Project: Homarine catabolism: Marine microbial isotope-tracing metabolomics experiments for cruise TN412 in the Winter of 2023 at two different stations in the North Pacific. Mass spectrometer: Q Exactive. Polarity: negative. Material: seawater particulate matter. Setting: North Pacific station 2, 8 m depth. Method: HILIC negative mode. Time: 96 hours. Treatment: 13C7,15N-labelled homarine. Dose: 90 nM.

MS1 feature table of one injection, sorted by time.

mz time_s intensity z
122.975 454 5.3e4 -
208.612 454 4.6e4 -
76.987 455 2.2e5 -
138.066 455 1.7e5 -
210.078 455 5.1e4 -
158.046 455 4.5e4 -
417.229 456 5.3e4 -
61.027 457 6.6e4 -
102.055 458 1.2e5 -
170.996 460 8.3e4 -
61.017 461 1.9e5 -
212.236 461 5.4e4 -
61.004 462 5.4e4 -
272.019 462 5.3e4 -
134.046 462 5.0e4 -
163.062 463 4.3e5 -
148.051 463 4.3e5 -
136.051 463 4.2e5 -
131.035 463 4.2e5 -
118.040 463 3.9e5 -
134.035 463 3.9e5 -
171.067 463 3.6e5 -
159.067 463 3.4e5 -
122.035 463 3.3e5 -
147.067 463 3.2e5 -
157.051 463 2.9e5 -
66.008 463 2.9e5 -
175.062 463 2.8e5 -
135.067 463 2.7e5 -
95.024 463 2.4e5 -
124.051 463 2.3e5 -
108.019 463 2.3e5 -
162.066 463 2.1e5 -
189.078 463 2.0e5 -
186.078 463 2.0e5 -
144.056 463 1.9e5 -
138.066 463 1.8e5 -
177.078 463 1.8e5 -
172.062 463 1.8e5 -
119.024 463 1.8e5 -
146.071 463 1.7e5 -
173.083 463 1.6e5 -
133.040 463 1.6e5 -
160.051 463 1.5e5 -
97.040 463 1.4e5 -
134.071 463 1.4e5 -
161.046 463 1.3e5 -
198.078 463 1.2e5 -
187.062 463 1.2e5 -
202.073 463 1.1e5 -
146.035 463 1.1e5 -
156.942 463 1.1e5 -
160.062 463 1.0e5 -
173.046 463 1.0e5 -
165.077 463 9.4e4 -
84.019 463 9.3e4 -
185.082 463 9.1e4 -
161.082 463 8.4e4 -
94.040 463 7.6e4 -
201.078 463 7.5e4 -
98.035 463 7.1e4 -
120.019 463 7.1e4 -
156.056 463 6.2e4 -
174.067 463 5.9e4 -
138.030 463 5.8e4 -
193.073 463 5.6e4 -
110.024 463 5.6e4 -
180.957 463 5.6e4 -
222.915 463 5.6e4 -
117.019 463 5.2e4 -
239.106 463 5.2e4 -
154.061 463 4.8e4 -
191.057 463 4.7e4 -
61.036 464 6.9e4 -
377.983 467 5.5e4 -
246.930 469 5.2e4 -
102.055 469 1.2e5 -
61.001 470 2.3e5 -
172.957 470 9.1e4 -
337.906 470 5.7e4 -
194.905 470 5.3e4 -
145.983 470 4.8e4 -
61.017 471 1.8e5 -
89.023 471 1.4e5 -
61.027 473 5.9e4 -
107.036 475 4.4e5 -
124.990 476 2.8e5 -
140.046 476 6.5e4 -
95.975 476 4.2e4 -
61.017 477 4.1e5 -
212.236 477 5.5e4 -
127.050 477 4.4e4 -
114.935 479 4.5e4 -
146.035 480 8.3e4 -
142.040 480 6.0e4 -
174.067 480 5.5e4 -
150.030 480 5.0e4 -
146.024 480 4.6e4 -
120.056 481 4.0e5 1
191.093 481 6.3e4 -
80.916 481 4.3e4 -
159.077 482 9.8e4 -
116.071 483 3.3e5 -
178.071 483 2.9e5 1
159.029 485 1.3e5 -
148.043 485 5.2e4 -
150.016 486 6.4e4 -
61.027 486 4.6e4 -
107.024 487 2.1e5 -
417.228 487 9.3e4 -
115.029 487 5.5e4 -
148.062 487 4.8e4 -
208.110 488 1.8e5 2
117.045 488 5.1e4 -
188.057 488 4.8e4 -
196.062 488 4.8e4 -
228.089 488 4.5e4 -
336.079 489 5.8e4 -
274.968 489 5.7e4 -
150.030 489 4.4e4 -
144.957 490 2.6e5 -
122.975 490 2.0e5 -
186.965 490 1.5e5 -
61.004 490 7.5e4 -
114.935 490 5.4e4 -
61.001 491 3.9e5 -
146.972 491 3.4e5 -
124.051 491 2.0e5 -
294.954 491 1.1e5 -
61.036 491 6.7e4 -
104.024 491 6.7e4 -
98.035 491 6.3e4 -
96.984 491 5.4e4 -
125.990 491 2.6e5 -
103.039 491 2.6e5 -
420.953 491 7.0e4 -
235.121 491 5.7e4 -
140.046 491 4.8e4 -
93.972 491 4.5e4 -
228.932 493 2.0e5 -
209.969 493 1.4e5 -
316.936 493 7.8e4 -
138.030 493 5.4e4 -
117.020 493 4.9e4 -
124.917 493 4.7e4 -
292.930 493 7.0e4 -
81.952 493 6.2e4 -
120.056 494 4.2e5 -
120.019 494 5.3e4 -
123.019 494 5.0e4 -
177.078 495 1.3e5 -
252.938 495 1.1e5 -
358.902 496 5.1e4 -
61.027 497 8.2e4 -
127.050 497 4.8e4 -
139.016 498 2.4e5 -
96.976 499 8.3e4 -
109.005 500 7.9e4 -
298.957 500 5.0e4 -
274.968 500 4.8e4 -
121.059 501 4.5e4 -
61.004 502 5.3e4 -
124.964 502 5.2e4 -
96.969 503 5.2e4 -
164.971 504 5.8e4 -
80.964 505 4.1e5 -
136.051 505 3.6e5 -
61.001 505 3.0e5 -
124.050 505 2.6e5 -
135.030 505 9.8e4 -
94.004 505 9.1e4 -
121.051 506 4.3e5 -
203.082 506 1.0e5 -
267.074 507 2.0e5 -
77.968 507 5.5e4 -
356.929 507 4.5e4 -
61.027 510 5.9e4 -
150.016 510 5.1e4 -
100.984 511 4.3e5 -
196.062 511 5.9e4 -
109.051 511 4.3e4 -
152.985 514 4.0e5 -
146.045 514 1.1e5 -
156.056 514 8.3e4 -
61.027 514 7.5e4 -
194.905 514 5.5e4 -
136.039 514 4.8e4 -
124.051 515 2.4e5 -
144.056 515 2.2e5 -
119.060 515 1.1e5 -
183.067 515 8.2e4 -
122.071 515 6.5e4 -
89.013 516 1.7e5 -
116.024 516 1.6e5 -
210.078 516 9.7e4 -
237.089 516 5.8e4 -
176.046 516 5.7e4 -
199.073 516 5.4e4 -
201.089 516 4.5e4 -
111.055 520 3.0e5 -
99.019 520 1.8e5 -
114.019 520 1.3e5 -
94.029 520 9.8e4 -
84.044 520 9.2e4 -
100.003 520 4.7e4 -
150.066 521 4.4e5 -
122.035 521 4.2e5 -
123.055 521 4.0e5 -
95.024 521 4.0e5 -
65.997 521 3.8e5 -
110.035 521 3.7e5 -
124.051 521 3.0e5 -
108.019 521 2.9e5 -
86.024 521 2.8e5 -
96.056 521 2.5e5 -
108.056 521 2.3e5 -
121.040 521 2.2e5 -
125.035 521 2.0e5 -
93.008 521 2.0e5 -
97.040 521 1.9e5 -
67.029 521 1.8e5 -
187.062 521 1.8e5 -
74.024 521 1.7e5 -
69.008 521 1.6e5 -
162.078 521 1.5e5 -
98.024 521 1.4e5 -
84.019 521 1.3e5 -
111.019 521 1.3e5 -
161.082 521 1.3e5 -
174.078 521 1.2e5 -
140.046 521 1.0e5 -
127.050 521 1.0e5 -
76.003 521 1.0e5 -
98.035 521 9.9e4 -
100.039 521 9.9e4 -
107.037 521 9.6e4 -
113.035 521 8.7e4 -
120.019 521 8.4e4 -
138.030 521 8.0e4 -
96.008 521 7.9e4 -
79.029 521 7.5e4 -
191.057 521 7.4e4 -
72.992 521 6.7e4 -
85.040 521 6.3e4 -
95.060 521 6.2e4 -
212.132 521 5.8e4 -
97.003 521 5.7e4 -
78.966 521 5.1e4 -
377.983 521 4.8e4 -
223.073 521 4.4e4 -
100.984 522 4.2e5 -
117.091 522 8.6e4 -
148.112 522 4.8e4 -
232.084 522 4.8e4 -
102.055 523 1.1e5 -
211.912 524 5.3e4 -
61.017 525 2.3e5 -
61.001 525 1.7e5 -
154.946 525 8.4e4 -
179.057 526 1.5e5 -
142.040 526 7.9e4 -
137.046 526 6.4e4 -
75.008 527 4.7e5 -
242.078 529 9.9e4 -
337.906 529 4.4e4 -
162.067 530 3.2e5 -
90.009 530 3.1e5 -
173.083 530 3.1e5 -
186.078 530 3.0e5 -
149.046 530 2.3e5 -
177.078 530 2.1e5 -
119.024 530 1.9e5 -
134.071 530 1.8e5 -
133.040 530 1.6e5 -
198.078 530 1.5e5 -
160.051 530 1.5e5 -
135.055 530 1.4e5 -
165.077 530 1.2e5 -
164.082 530 1.1e5 -
185.083 530 1.1e5 -
400.868 530 1.0e5 -
110.043 530 1.0e5 -
152.046 530 9.3e4 -
149.082 530 8.3e4 -
205.073 530 8.1e4 -
188.057 530 7.8e4 -
158.072 530 7.6e4 -
94.003 530 7.6e4 -
117.045 530 6.1e4 -
80.024 530 5.9e4 -
184.007 530 5.2e4 -
112.051 530 5.0e4 -
109.051 530 4.9e4 -
162.959 531 4.6e5 -
228.932 531 4.6e5 -
188.939 531 4.5e5 -
175.062 531 4.4e5 -
147.067 531 4.3e5 -
135.067 531 3.3e5 -
138.066 531 2.8e5 -
189.078 531 2.7e5 -
172.062 531 2.6e5 -
200.094 531 2.5e5 -
146.071 531 2.3e5 -
179.057 531 2.1e5 -
294.904 531 2.1e5 -
160.062 531 2.1e5 -
166.957 531 1.9e5 -
202.073 531 1.9e5 -
173.046 531 1.7e5 -
140.965 531 1.7e5 -
180.957 531 1.4e5 -
164.046 531 1.4e5 -
334.896 531 1.4e5 -
190.073 531 1.4e5 -
216.089 531 1.4e5 -
178.061 531 1.3e5 -
225.089 531 1.3e5 -
146.035 531 1.2e5 -
201.078 531 1.2e5 -
156.942 531 1.2e5 -
94.040 531 1.1e5 -
246.930 531 1.1e5 -
184.062 531 1.1e5 -
151.062 531 1.1e5 -
158.046 531 1.1e5 -
176.082 531 9.9e4 -
204.089 531 9.4e4 -
239.105 531 9.4e4 -
203.093 531 9.2e4 -
139.050 531 9.1e4 -
188.093 531 8.9e4 -
228.089 531 8.7e4 -
150.030 531 8.3e4 -
193.073 531 8.0e4 -
176.057 531 7.8e4 -
143.035 531 7.3e4 -
169.051 531 7.1e4 -
222.915 531 7.0e4 -
200.057 531 6.8e4 -
312.902 531 6.4e4 -
180.052 531 6.1e4 -
141.066 531 6.1e4 -
72.992 531 5.8e4 -
155.035 531 5.1e4 -
241.085 531 5.0e4 -
112.039 531 4.9e4 -
110.024 531 4.7e4 -
140.977 531 4.7e4 -
61.037 531 4.6e4 -
95.975 531 4.6e4 -
187.073 531 4.5e4 -
177.041 531 4.4e4 -
61.027 532 7.5e4 -
146.965 532 6.4e4 -
185.021 533 1.8e5 -
235.121 533 4.8e4 -
76.987 535 2.1e5 -
76.003 535 8.6e4 -
72.008 535 5.8e4 -
61.036 536 7.1e4 -
119.035 536 4.8e4 -
194.905 537 4.8e4 -
61.017 538 4.4e5 -
96.976 538 1.4e5 -
214.082 538 1.4e5 -
170.996 538 9.1e4 -
160.097 538 7.2e4 -
211.912 538 6.1e4 -
312.011 538 4.6e4 -
93.045 539 7.3e4 -
61.017 540 2.9e5 -
116.034 540 4.3e4 -
100.984 541 3.4e5 -
172.957 541 1.8e5 -
137.035 541 1.2e5 -
146.081 541 4.7e4 -
155.035 541 4.4e4 -
305.018 542 9.1e4 -
150.041 543 3.0e5 -
136.990 543 6.9e4 -
151.039 543 4.8e4 -
172.023 544 5.1e4 -
87.008 545 7.3e4 -
81.045 546 4.7e5 -
122.035 546 4.4e5 -
157.051 546 4.2e5 -
173.083 546 3.6e5 -
200.094 546 3.1e5 -
108.056 546 2.3e5 -
166.957 546 2.3e5 -
134.071 546 1.9e5 -
202.073 546 1.8e5 -
179.057 546 1.7e5 -
160.062 546 1.7e5 -
102.055 546 1.6e5 -
146.035 546 1.4e5 -
174.078 546 1.4e5 -
178.061 546 1.3e5 -
158.046 546 1.2e5 -
